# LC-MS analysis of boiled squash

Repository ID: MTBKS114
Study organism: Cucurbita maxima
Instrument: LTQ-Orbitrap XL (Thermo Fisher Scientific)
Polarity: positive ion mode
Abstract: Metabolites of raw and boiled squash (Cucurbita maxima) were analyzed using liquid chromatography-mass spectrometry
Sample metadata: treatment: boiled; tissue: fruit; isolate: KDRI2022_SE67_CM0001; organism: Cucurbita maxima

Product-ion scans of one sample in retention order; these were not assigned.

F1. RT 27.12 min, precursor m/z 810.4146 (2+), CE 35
* 666.0934 -> 135
* 680.0945 -> 509
* 723.0252 -> 87
* 736.5618 -> 999
* 737.4840 -> 136
* 787.9093 -> 129
* 1065.3571 -> 80
* 1164.4554 -> 174
* 1165.4675 -> 109
* 1221.5005 -> 84

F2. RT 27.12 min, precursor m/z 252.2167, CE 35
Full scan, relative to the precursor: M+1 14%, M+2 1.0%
* 207.1983 -> 999
* 210.9467 -> 60
* 234.1368 -> 43

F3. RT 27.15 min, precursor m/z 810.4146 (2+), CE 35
* 666.2147 -> 149
* 679.8005 -> 354
* 680.4364 -> 198
* 722.6380 -> 127
* 736.5665 -> 999
* 737.5363 -> 134
* 788.1514 -> 166
* 1164.5198 -> 192
* 1165.5283 -> 123
* 1221.4714 -> 77

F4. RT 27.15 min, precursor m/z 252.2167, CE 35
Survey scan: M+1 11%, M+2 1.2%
* 151.1649 -> 20
* 207.0649 -> 999
* 211.0265 -> 41
* 234.0532 -> 25

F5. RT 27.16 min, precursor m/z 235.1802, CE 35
* 86.0369 -> 999
* 87.1424 -> 66

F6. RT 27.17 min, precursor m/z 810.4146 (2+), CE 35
* 666.5486 -> 150
* 680.0367 -> 999
* 681.0126 -> 152
* 722.6382 -> 252
* 736.3022 -> 975
* 736.9980 -> 962
* 788.0834 -> 281
* 1164.4941 -> 312
* 1165.4937 -> 238
* 1221.5229 -> 153

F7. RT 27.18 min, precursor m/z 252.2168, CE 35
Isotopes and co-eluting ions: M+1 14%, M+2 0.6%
* 207.1171 -> 999
* 211.1752 -> 39
* 224.0628 -> 21
* 234.1915 -> 45

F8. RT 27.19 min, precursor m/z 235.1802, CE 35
* 86.0601 -> 999
* 87.0561 -> 50

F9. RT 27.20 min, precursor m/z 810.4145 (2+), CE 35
* 666.1276 -> 134
* 679.8170 -> 311
* 680.6072 -> 298
* 722.6209 -> 141
* 736.5342 -> 999
* 737.4427 -> 161
* 788.1016 -> 141
* 1065.4879 -> 92
* 1164.5409 -> 182
* 1165.5505 -> 123

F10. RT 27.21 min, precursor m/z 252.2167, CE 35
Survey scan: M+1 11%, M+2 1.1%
* 207.1665 -> 999
* 210.9922 -> 29
* 233.9691 -> 48

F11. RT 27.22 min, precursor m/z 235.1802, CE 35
* 86.0378 -> 999
* 87.1127 -> 54

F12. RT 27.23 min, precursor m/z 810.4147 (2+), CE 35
* 666.1330 -> 152
* 679.7801 -> 304
* 680.5478 -> 266
* 722.6111 -> 123
* 736.6010 -> 999
* 737.4697 -> 93
* 788.1165 -> 187
* 1164.4861 -> 213
* 1165.4742 -> 102
* 1221.5037 -> 95

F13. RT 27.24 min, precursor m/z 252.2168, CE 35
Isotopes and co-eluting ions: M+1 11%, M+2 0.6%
* 207.1526 -> 999
* 211.0266 -> 50
* 228.9257 -> 42
* 233.9770 -> 56

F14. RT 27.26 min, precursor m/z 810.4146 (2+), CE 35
* 665.8701 -> 145
* 679.7371 -> 471
* 680.5502 -> 490
* 722.6130 -> 200
* 736.3958 -> 999
* 737.0475 -> 857
* 787.8348 -> 134
* 1164.4375 -> 332
* 1165.5232 -> 195
* 1221.5293 -> 145

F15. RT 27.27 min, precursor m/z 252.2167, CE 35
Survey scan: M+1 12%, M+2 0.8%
* 197.1246 -> 27
* 207.2582 -> 999
* 210.0465 -> 21
* 211.0613 -> 106
* 219.9639 -> 26
* 228.9428 -> 26
* 234.1415 -> 23

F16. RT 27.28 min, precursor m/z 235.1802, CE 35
* 86.0375 -> 999
* 87.1072 -> 49

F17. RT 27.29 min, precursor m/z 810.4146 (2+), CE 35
* 666.0959 -> 202
* 679.9008 -> 474
* 680.5522 -> 396
* 722.6096 -> 198
* 736.3598 -> 999
* 737.0609 -> 740
* 788.5246 -> 178
* 1164.5706 -> 305
* 1165.5247 -> 164
* 1221.6281 -> 148

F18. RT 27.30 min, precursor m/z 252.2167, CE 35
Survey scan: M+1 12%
* 206.0099 -> 32
* 207.0937 -> 999
* 211.1689 -> 52
* 233.9514 -> 37

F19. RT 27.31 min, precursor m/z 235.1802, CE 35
* 86.0480 -> 999
* 87.1527 -> 54

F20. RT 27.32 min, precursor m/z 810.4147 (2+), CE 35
* 666.1210 -> 237
* 680.0627 -> 942
* 681.1260 -> 173
* 722.7687 -> 284
* 736.3595 -> 999
* 737.0587 -> 963
* 788.0760 -> 310
* 1164.5242 -> 365
* 1165.5189 -> 188
* 1221.5264 -> 176

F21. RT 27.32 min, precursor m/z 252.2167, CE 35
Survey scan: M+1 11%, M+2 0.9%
* 207.0594 -> 999
* 211.0169 -> 108
* 234.0897 -> 34

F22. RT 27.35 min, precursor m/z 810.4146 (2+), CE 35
* 666.0799 -> 213
* 679.8473 -> 531
* 680.5425 -> 402
* 722.6015 -> 198
* 736.3591 -> 999
* 737.0577 -> 713
* 788.5106 -> 164
* 1065.4604 -> 152
* 1164.5366 -> 339
* 1165.5457 -> 143

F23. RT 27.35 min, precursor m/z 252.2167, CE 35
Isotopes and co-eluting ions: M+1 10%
* 206.0835 -> 31
* 207.1378 -> 999
* 210.9697 -> 84
* 228.9590 -> 22
* 234.0806 -> 21

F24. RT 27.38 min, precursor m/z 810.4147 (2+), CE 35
* 666.0297 -> 270
* 680.0283 -> 897
* 736.3613 -> 999
* 737.0399 -> 852
* 788.1380 -> 278
* 793.1990 -> 152
* 1065.3986 -> 141
* 1164.5221 -> 330
* 1165.5698 -> 175
* 1221.5947 -> 139

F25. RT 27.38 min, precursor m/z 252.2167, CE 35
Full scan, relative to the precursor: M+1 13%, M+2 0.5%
* 206.0927 -> 27
* 207.1346 -> 999
* 211.0223 -> 80
* 228.8449 -> 20
* 234.1185 -> 90
* 236.2222 -> 29

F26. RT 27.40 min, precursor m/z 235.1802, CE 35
* 86.0621 -> 999
* 87.1146 -> 51

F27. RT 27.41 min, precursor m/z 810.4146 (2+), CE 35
* 666.1024 -> 207
* 680.0247 -> 716
* 680.9789 -> 127
* 722.6506 -> 256
* 736.3764 -> 999
* 737.2228 -> 624
* 787.7597 -> 158
* 1164.4730 -> 275
* 1165.4727 -> 173
* 1221.5392 -> 134

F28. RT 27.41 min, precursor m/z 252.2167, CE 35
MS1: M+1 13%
* 207.0565 -> 999
* 210.9639 -> 31

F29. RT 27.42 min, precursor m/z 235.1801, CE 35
* 86.0361 -> 999
* 87.1060 -> 57

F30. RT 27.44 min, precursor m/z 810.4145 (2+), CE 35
* 666.0909 -> 142
* 679.8120 -> 317
* 680.5253 -> 238
* 722.6233 -> 137
* 736.5426 -> 999
* 737.4714 -> 151
* 788.0461 -> 133
* 1164.4653 -> 183
* 1165.5734 -> 133
* 1221.4958 -> 92

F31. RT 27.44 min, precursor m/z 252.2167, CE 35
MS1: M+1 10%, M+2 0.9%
* 207.2345 -> 999
* 208.2419 -> 30
* 210.9847 -> 79
* 224.2812 -> 47
* 234.1677 -> 39
* 236.2332 -> 23

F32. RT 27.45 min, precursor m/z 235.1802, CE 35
* 86.0535 -> 999
* 87.0675 -> 54

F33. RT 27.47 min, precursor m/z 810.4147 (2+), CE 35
* 679.7765 -> 444
* 680.5245 -> 484
* 722.5764 -> 141
* 736.3271 -> 999
* 737.0565 -> 804
* 787.9214 -> 157
* 788.6902 -> 168
* 1065.4308 -> 144
* 1164.5344 -> 299
* 1165.5476 -> 145

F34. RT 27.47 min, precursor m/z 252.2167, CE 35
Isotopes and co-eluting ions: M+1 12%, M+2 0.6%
* 207.2140 -> 999
* 210.8770 -> 100
* 224.0913 -> 22
* 234.2345 -> 45

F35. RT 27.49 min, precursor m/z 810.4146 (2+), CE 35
* 666.1627 -> 166
* 679.8906 -> 332
* 680.5264 -> 318
* 736.5507 -> 999
* 737.4595 -> 195
* 788.0948 -> 175
* 1065.4218 -> 95
* 1164.4718 -> 212
* 1165.4967 -> 136
* 1221.5013 -> 93

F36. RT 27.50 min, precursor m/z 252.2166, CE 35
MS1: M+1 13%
* 207.0984 -> 999
* 210.9889 -> 48
* 228.7585 -> 28
* 234.2212 -> 36
* 236.1676 -> 23

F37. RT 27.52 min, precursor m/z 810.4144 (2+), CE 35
* 666.0850 -> 226
* 679.7963 -> 495
* 680.4844 -> 526
* 736.2850 -> 998
* 737.0219 -> 999
* 787.7905 -> 165
* 788.6473 -> 157
* 1065.4424 -> 169
* 1164.5896 -> 316
* 1165.5073 -> 168

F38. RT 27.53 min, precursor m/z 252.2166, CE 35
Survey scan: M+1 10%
* 207.0943 -> 999
* 210.0318 -> 21
* 211.0336 -> 83
* 224.1777 -> 33
* 234.1918 -> 29

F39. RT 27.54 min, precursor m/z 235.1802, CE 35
* 86.0648 -> 999
* 87.1143 -> 46

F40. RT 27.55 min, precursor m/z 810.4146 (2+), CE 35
* 666.0422 -> 242
* 680.0700 -> 914
* 681.0378 -> 138
* 722.5441 -> 198
* 736.3400 -> 999
* 737.0602 -> 902
* 788.4957 -> 161
* 1164.6001 -> 323
* 1165.5393 -> 161
* 1221.5547 -> 166

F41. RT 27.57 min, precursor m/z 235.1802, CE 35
* 86.0452 -> 999
* 87.1356 -> 57

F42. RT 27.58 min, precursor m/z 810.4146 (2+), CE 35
* 666.0853 -> 154
* 679.8372 -> 306
* 680.5291 -> 291
* 722.4482 -> 92
* 736.5499 -> 999
* 737.4124 -> 135
* 788.1566 -> 141
* 1065.3896 -> 88
* 1164.5060 -> 205
* 1165.5110 -> 114

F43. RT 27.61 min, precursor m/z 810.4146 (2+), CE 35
* 679.8117 -> 432
* 680.4867 -> 399
* 722.6821 -> 197
* 736.3957 -> 999
* 737.0558 -> 678
* 788.0653 -> 234
* 1065.3862 -> 130
* 1164.4917 -> 311
* 1165.4668 -> 191
* 1221.5610 -> 129

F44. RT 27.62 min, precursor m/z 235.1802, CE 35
* 86.0522 -> 999
* 87.0739 -> 52

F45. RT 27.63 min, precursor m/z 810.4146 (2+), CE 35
* 665.8262 -> 85
* 679.7624 -> 321
* 680.5421 -> 317
* 722.5231 -> 148
* 736.5424 -> 999
* 737.4384 -> 161
* 788.1080 -> 176
* 1164.4581 -> 194
* 1165.4795 -> 132
* 1221.5005 -> 90

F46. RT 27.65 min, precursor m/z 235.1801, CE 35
* 86.0641 -> 999
* 87.0604 -> 58

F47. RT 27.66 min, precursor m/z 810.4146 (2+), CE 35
* 666.1165 -> 139
* 679.8127 -> 290
* 680.4881 -> 280
* 722.5987 -> 123
* 736.5658 -> 999
* 737.4661 -> 100
* 788.0203 -> 139
* 793.4257 -> 80
* 1164.5151 -> 196
* 1165.4854 -> 99

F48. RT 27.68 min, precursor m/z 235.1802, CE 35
* 86.0121 -> 999
* 87.0400 -> 56

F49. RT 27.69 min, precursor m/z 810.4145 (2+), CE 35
* 665.8126 -> 99
* 679.7506 -> 363
* 680.6027 -> 358
* 722.6459 -> 163
* 736.1774 -> 239
* 736.8290 -> 999
* 787.8987 -> 103
* 1164.5052 -> 219
* 1165.5703 -> 105
* 1221.5570 -> 105

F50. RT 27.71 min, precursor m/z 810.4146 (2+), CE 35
* 665.9556 -> 161
* 679.8436 -> 547
* 680.5842 -> 444
* 722.3848 -> 141
* 736.3259 -> 999
* 737.0539 -> 780
* 788.0425 -> 258
* 1065.4751 -> 138
* 1164.5243 -> 324
* 1165.5251 -> 172

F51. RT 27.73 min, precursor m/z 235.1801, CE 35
* 86.0345 -> 999
* 87.1378 -> 55

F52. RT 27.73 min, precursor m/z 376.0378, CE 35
* 307.9521 -> 999
* 308.9036 -> 47

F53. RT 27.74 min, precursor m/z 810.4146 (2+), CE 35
* 666.0533 -> 244
* 680.0279 -> 783
* 722.6275 -> 207
* 736.3243 -> 999
* 737.0646 -> 715
* 787.8505 -> 181
* 793.5285 -> 170
* 1164.5093 -> 307
* 1165.5997 -> 165
* 1221.5861 -> 151

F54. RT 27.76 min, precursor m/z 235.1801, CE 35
* 86.0712 -> 999
* 87.0678 -> 48

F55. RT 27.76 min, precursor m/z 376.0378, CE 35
* 307.9819 -> 999
* 308.9210 -> 88

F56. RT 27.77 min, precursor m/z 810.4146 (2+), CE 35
* 665.8770 -> 139
* 679.8204 -> 525
* 680.5693 -> 392
* 723.1422 -> 144
* 736.3140 -> 999
* 737.0779 -> 811
* 788.1199 -> 242
* 1164.5479 -> 314
* 1165.5735 -> 138
* 1221.5491 -> 141

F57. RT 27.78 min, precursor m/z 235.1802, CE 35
* 86.0475 -> 999
* 87.1341 -> 57

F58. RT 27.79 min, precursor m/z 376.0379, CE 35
* 307.9237 -> 999
* 308.9470 -> 73

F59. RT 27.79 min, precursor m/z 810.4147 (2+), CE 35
* 666.0268 -> 214
* 680.0822 -> 831
* 723.0650 -> 138
* 736.3179 -> 999
* 737.0460 -> 769
* 787.8304 -> 148
* 1065.4906 -> 148
* 1164.5012 -> 314
* 1165.4824 -> 164
* 1221.5282 -> 137

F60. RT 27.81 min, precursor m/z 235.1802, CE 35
* 86.0439 -> 999
* 87.1308 -> 55
